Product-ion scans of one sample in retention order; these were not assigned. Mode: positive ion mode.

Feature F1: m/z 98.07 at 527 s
strong (>30%): 98.072
medium (5-30%): 81.045
weak (<5%): 81.070 87.005 88.982

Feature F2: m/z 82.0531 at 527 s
strong (>30%): 81.045 82.049 82.053 82.066

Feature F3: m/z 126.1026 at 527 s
strong (>30%): 85.077 109.076 126.103
medium (5-30%): 82.066 83.061 84.056 84.081 86.084
weak (<5%): 81.045 85.040 96.081 98.072 99.092 111.080

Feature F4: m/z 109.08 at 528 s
strong (>30%): 109.076
medium (5-30%): 81.070 82.066
weak (<5%): 92.050 107.086

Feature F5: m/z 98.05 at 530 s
strong (>30%): 81.045 98.048
weak (<5%): 81.070 83.056

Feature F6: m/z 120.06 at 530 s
strong (>30%): 92.058 93.045 105.070

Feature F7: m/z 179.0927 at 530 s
strong (>30%): 137.082
medium (5-30%): 95.061 179.093
weak (<5%): 96.056 97.040 97.076 110.071 120.056 136.087 161.083

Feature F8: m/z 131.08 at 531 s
strong (>30%): 85.077 88.005 97.010
medium (5-30%): 89.940 107.951 115.964 116.972 121.966
weak (<5%): 87.005 122.944

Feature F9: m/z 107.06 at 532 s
strong (>30%): 91.055 107.061
medium (5-30%): 80.050 105.070
weak (<5%): 95.050

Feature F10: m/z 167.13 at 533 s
strong (>30%): 125.082
medium (5-30%): 109.076 150.103 167.129
weak (<5%): 98.072 110.084 111.092 112.087 124.087 126.102 149.023

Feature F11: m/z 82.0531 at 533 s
strong (>30%): 81.045 82.049 82.053 82.066

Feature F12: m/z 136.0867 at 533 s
strong (>30%): 95.061 136.087
medium (5-30%): 96.069 109.076 119.061
weak (<5%): 82.066 83.061 87.056 94.066 107.061 121.101

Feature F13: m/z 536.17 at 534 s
strong (>30%): 299.061
medium (5-30%): 91.058 149.045 167.055 239.095 281.051 344.976 359.028 415.037
weak (<5%): 221.084 223.063 225.043 283.032 447.346

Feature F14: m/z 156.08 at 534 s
strong (>30%): 98.048 110.072 139.074
medium (5-30%): 114.066 156.077
weak (<5%): 88.956 98.097 111.092 138.102 139.122 142.998 152.195

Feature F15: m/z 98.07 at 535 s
strong (>30%): 98.072
medium (5-30%): 81.045
weak (<5%): 80.050 81.070

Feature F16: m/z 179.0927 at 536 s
strong (>30%): 137.082
medium (5-30%): 95.061 179.093
weak (<5%): 96.056 97.040 110.072 120.056 138.103 161.082 162.102

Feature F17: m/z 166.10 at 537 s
strong (>30%): 124.087 166.097
medium (5-30%): 84.045 115.964 125.071
weak (<5%): 83.061 107.061 111.092 123.075 123.092 125.082 148.087 149.107 151.076

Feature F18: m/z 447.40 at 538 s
strong (>30%): 82.990 85.102
medium (5-30%): 149.023
weak (<5%): 99.117 148.882

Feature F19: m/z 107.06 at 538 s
strong (>30%): 91.055 107.061
medium (5-30%): 80.050 95.049 105.070

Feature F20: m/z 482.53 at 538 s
strong (>30%): 482.529
medium (5-30%): 254.284 464.517
weak (<5%): 85.102 95.086 154.078 168.963 258.279

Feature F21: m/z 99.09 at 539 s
strong (>30%): 82.066 99.092
medium (5-30%): 81.070
weak (<5%): 80.050 88.005

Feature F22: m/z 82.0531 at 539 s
strong (>30%): 81.045 82.049 82.053 82.066

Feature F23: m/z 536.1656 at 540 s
strong (>30%): 299.061
medium (5-30%): 91.058 149.045 167.055 223.064 239.095 281.053 344.976 359.029 415.036
weak (<5%): 221.084 225.043 262.251 283.031

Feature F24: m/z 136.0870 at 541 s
strong (>30%): 95.061 136.087
medium (5-30%): 96.069 109.076 119.061
weak (<5%): 83.061 93.070 107.061 109.011 121.065 121.101

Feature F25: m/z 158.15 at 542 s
strong (>30%): 87.056 158.154
medium (5-30%): 102.092
weak (<5%): 99.043 99.055

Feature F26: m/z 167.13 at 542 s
strong (>30%): 125.082
medium (5-30%): 150.103 167.129
weak (<5%): 109.076 124.087 126.103 138.102 149.023

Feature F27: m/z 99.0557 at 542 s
strong (>30%): 82.066 99.056
medium (5-30%): 81.070
weak (<5%): 80.050 88.005

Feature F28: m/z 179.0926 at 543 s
strong (>30%): 137.082
medium (5-30%): 95.061 179.093
weak (<5%): 96.056 97.040 110.071 120.056 136.087 138.102 161.082 162.103

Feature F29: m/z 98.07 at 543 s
strong (>30%): 98.072
medium (5-30%): 81.045
weak (<5%): 87.005

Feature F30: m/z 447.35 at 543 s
strong (>30%): 82.990 85.102
medium (5-30%): 149.023
weak (<5%): 84.945 186.189 196.904 256.800 273.203 331.892

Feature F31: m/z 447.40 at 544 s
strong (>30%): 82.990 85.102
medium (5-30%): 149.023
weak (<5%): 97.074 125.863 271.718 340.976 394.459 418.255

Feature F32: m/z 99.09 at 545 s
strong (>30%): 82.066
medium (5-30%): 81.070 99.092
weak (<5%): 80.050 88.005

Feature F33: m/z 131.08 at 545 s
strong (>30%): 85.077 88.005 89.940
medium (5-30%): 97.010 107.951 115.964 121.966

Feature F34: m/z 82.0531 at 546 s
strong (>30%): 81.045 82.049 82.053 82.066

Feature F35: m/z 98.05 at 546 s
strong (>30%): 81.045 98.048
weak (<5%): 81.070

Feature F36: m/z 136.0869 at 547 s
strong (>30%): 95.061 136.087
medium (5-30%): 96.068 109.076 121.101
weak (<5%): 82.066 83.061 93.045 93.070 107.061 108.055 109.010 119.061 121.064

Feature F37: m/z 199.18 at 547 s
strong (>30%): 100.076 199.180
medium (5-30%): 83.086 111.117
weak (<5%): 86.067

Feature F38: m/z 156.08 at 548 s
strong (>30%): 98.048 110.072 139.074
medium (5-30%): 114.066
weak (<5%): 97.076 98.097 115.051

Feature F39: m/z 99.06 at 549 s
strong (>30%): 82.066
medium (5-30%): 81.070
weak (<5%): 80.050 88.005

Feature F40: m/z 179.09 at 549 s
strong (>30%): 137.082
medium (5-30%): 95.061 179.093
weak (<5%): 96.056 97.040 110.071 120.056 136.087 138.102 161.082 162.103

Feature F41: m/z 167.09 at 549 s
strong (>30%): 125.082
medium (5-30%): 150.103 167.093
weak (<5%): 109.076 111.092 124.087 126.103 149.023

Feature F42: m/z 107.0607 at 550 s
strong (>30%): 91.055 107.061
medium (5-30%): 80.050 105.070
weak (<5%): 81.999

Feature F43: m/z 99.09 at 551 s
strong (>30%): 82.066 99.092
medium (5-30%): 81.070
weak (<5%): 88.005 97.010

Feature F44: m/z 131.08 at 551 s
strong (>30%): 88.005 89.940 97.010 115.964
medium (5-30%): 85.077 98.048 107.951 121.966
weak (<5%): 86.015 87.005

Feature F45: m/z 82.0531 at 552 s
strong (>30%): 81.045 82.049 82.053 82.066
medium (5-30%): 81.041

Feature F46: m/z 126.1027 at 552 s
strong (>30%): 85.077 109.076 126.103
medium (5-30%): 82.066 83.061 84.056 84.081 86.084 99.092
weak (<5%): 81.045 85.040 96.081 98.072 111.079

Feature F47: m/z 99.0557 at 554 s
strong (>30%): 82.066 99.056
medium (5-30%): 81.070
weak (<5%): 88.005 97.010

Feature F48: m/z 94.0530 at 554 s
strong (>30%): 94.066
medium (5-30%): 93.045 94.042 94.053

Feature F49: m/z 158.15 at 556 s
strong (>30%): 158.154
medium (5-30%): 87.056 102.092

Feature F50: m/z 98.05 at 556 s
strong (>30%): 81.045 98.048
weak (<5%): 87.005

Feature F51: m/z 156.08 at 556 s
strong (>30%): 98.048 110.072 139.074
medium (5-30%): 114.067 156.077
weak (<5%): 98.097 123.973

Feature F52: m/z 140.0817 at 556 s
strong (>30%): 98.072 99.056 116.972 122.071 140.082
medium (5-30%): 82.066 97.077 99.092 123.092
weak (<5%): 81.045 98.962 111.092 112.087 123.055

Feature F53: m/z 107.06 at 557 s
strong (>30%): 91.055 107.061
medium (5-30%): 80.050 105.070

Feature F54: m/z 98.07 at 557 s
strong (>30%): 98.072
medium (5-30%): 81.045
weak (<5%): 80.050 87.005

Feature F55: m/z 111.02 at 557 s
strong (>30%): 88.005 97.010
medium (5-30%): 94.066 96.069
weak (<5%): 83.061 84.081 96.056 111.019

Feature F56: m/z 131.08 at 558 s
strong (>30%): 88.005 97.010 115.964
medium (5-30%): 85.077 89.940 107.951 116.972 121.966
weak (<5%): 98.048 103.129

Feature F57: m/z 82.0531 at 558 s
strong (>30%): 81.045 82.049 82.053 82.066

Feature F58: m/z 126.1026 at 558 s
strong (>30%): 85.077 109.076 126.103
medium (5-30%): 82.066 84.056 84.081 86.084
weak (<5%): 81.045 83.061 85.040 96.081 98.072 99.092 111.080

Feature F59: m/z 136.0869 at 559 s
strong (>30%): 95.061 136.087
medium (5-30%): 96.069 109.076 119.061
weak (<5%): 83.061 91.055 93.045 93.070 107.061 121.101

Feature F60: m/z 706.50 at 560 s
strong (>30%): 495.266 551.328
medium (5-30%): 439.203 607.390
weak (<5%): 383.141

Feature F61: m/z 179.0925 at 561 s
strong (>30%): 137.082
medium (5-30%): 95.061 179.093
weak (<5%): 97.040 97.076 110.072 120.056 138.102 161.082 162.103

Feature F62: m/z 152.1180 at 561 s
strong (>30%): 112.087 136.087
medium (5-30%): 85.076 95.061 110.072 111.080 111.092
weak (<5%): 93.070 95.086 97.065 107.086 109.076 109.101 135.117

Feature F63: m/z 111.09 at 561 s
strong (>30%): 88.005 111.092
medium (5-30%): 97.010
weak (<5%): 83.061 84.081 94.066 96.056 96.069

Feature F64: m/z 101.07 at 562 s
strong (>30%): 83.050 84.081 101.071
medium (5-30%): 84.069
weak (<5%): 86.084

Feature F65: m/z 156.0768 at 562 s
strong (>30%): 98.048 110.072 139.074
medium (5-30%): 114.066
weak (<5%): 97.076 111.092 156.078

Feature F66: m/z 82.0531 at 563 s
strong (>30%): 81.045 82.049 82.053 82.066

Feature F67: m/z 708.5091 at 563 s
strong (>30%): 495.266 551.328
medium (5-30%): 439.203 496.270 497.272 607.390
weak (<5%): 383.143 552.333 553.335

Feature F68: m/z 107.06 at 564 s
strong (>30%): 91.055 107.061
medium (5-30%): 80.050 95.050 105.070

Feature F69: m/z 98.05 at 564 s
strong (>30%): 81.045 98.048

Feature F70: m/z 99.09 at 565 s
strong (>30%): 82.066
medium (5-30%): 81.070 88.005 99.092

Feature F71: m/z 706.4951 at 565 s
strong (>30%): 495.266 551.328
medium (5-30%): 439.203 607.390
weak (<5%): 383.141

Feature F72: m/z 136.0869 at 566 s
strong (>30%): 95.061 136.087
medium (5-30%): 96.069 109.076
weak (<5%): 83.061 93.045 93.070 119.061 121.101

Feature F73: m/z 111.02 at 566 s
strong (>30%): 88.005 97.010
medium (5-30%): 94.065
weak (<5%): 82.065 83.061 84.081 93.070 96.056 96.068 111.019

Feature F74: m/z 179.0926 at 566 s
strong (>30%): 137.082
medium (5-30%): 95.061 179.093
weak (<5%): 96.056 97.040 110.071 120.056 136.087 138.103 161.082 162.102

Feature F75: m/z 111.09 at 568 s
strong (>30%): 88.005 111.092
medium (5-30%): 97.010
weak (<5%): 83.061 84.081 93.070 94.066 96.056 96.069

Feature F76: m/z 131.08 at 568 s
strong (>30%): 88.005 89.941
medium (5-30%): 85.077 97.010 104.931 104.940 115.964 116.972 121.966

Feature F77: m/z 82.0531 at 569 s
strong (>30%): 81.045 82.053 82.066
medium (5-30%): 82.049

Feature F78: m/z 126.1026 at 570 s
strong (>30%): 85.077 109.076 126.103
medium (5-30%): 82.066 83.061 84.056 84.081 86.084
weak (<5%): 81.045 85.040 96.081 97.076 99.092 111.079

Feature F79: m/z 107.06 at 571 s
strong (>30%): 80.050 91.055 107.061
medium (5-30%): 95.049 105.070

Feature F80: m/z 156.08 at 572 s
strong (>30%): 98.048 110.072 139.074
medium (5-30%): 114.066 156.077
weak (<5%): 97.077

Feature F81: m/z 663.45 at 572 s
strong (>30%): 439.203 495.266
medium (5-30%): 383.138 551.330
weak (<5%): 217.078 327.079

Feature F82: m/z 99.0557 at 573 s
strong (>30%): 82.066 99.056
medium (5-30%): 81.070 88.005
weak (<5%): 97.010

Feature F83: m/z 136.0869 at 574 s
strong (>30%): 95.061 136.087
medium (5-30%): 96.069 109.076
weak (<5%): 82.066 91.055 94.908 95.089 96.033 107.061 119.061 121.089 121.101

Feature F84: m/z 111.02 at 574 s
strong (>30%): 88.005
medium (5-30%): 94.065 97.010
weak (<5%): 83.061 84.081 93.070 96.056 96.069 111.019

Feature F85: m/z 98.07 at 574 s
strong (>30%): 98.072
medium (5-30%): 81.045
weak (<5%): 87.005

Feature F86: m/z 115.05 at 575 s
strong (>30%): 82.053 97.065 115.050
medium (5-30%): 87.056 98.061

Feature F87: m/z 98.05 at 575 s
strong (>30%): 81.045 98.048
weak (<5%): 83.056

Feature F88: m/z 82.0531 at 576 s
strong (>30%): 81.045 82.049 82.053 82.066

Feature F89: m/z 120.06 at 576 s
strong (>30%): 93.045 105.070
medium (5-30%): 92.058
weak (<5%): 89.022

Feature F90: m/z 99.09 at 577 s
strong (>30%): 82.066
medium (5-30%): 81.070 99.092
weak (<5%): 88.005 97.010

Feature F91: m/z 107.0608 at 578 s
strong (>30%): 91.055 107.061
medium (5-30%): 80.050 95.049 105.070

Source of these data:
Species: Streptomyces albus
MS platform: Q Exactive
Preparation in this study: Grown on ISP2 agar 6 days; extracted with butanol or methanol; Q Exactive LC-MS/MS.
Sample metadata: time: 6 days; extract: methanol; medium: ISP2 agar; strain: J1074
Data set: Streptomyces albus J1074
Accession: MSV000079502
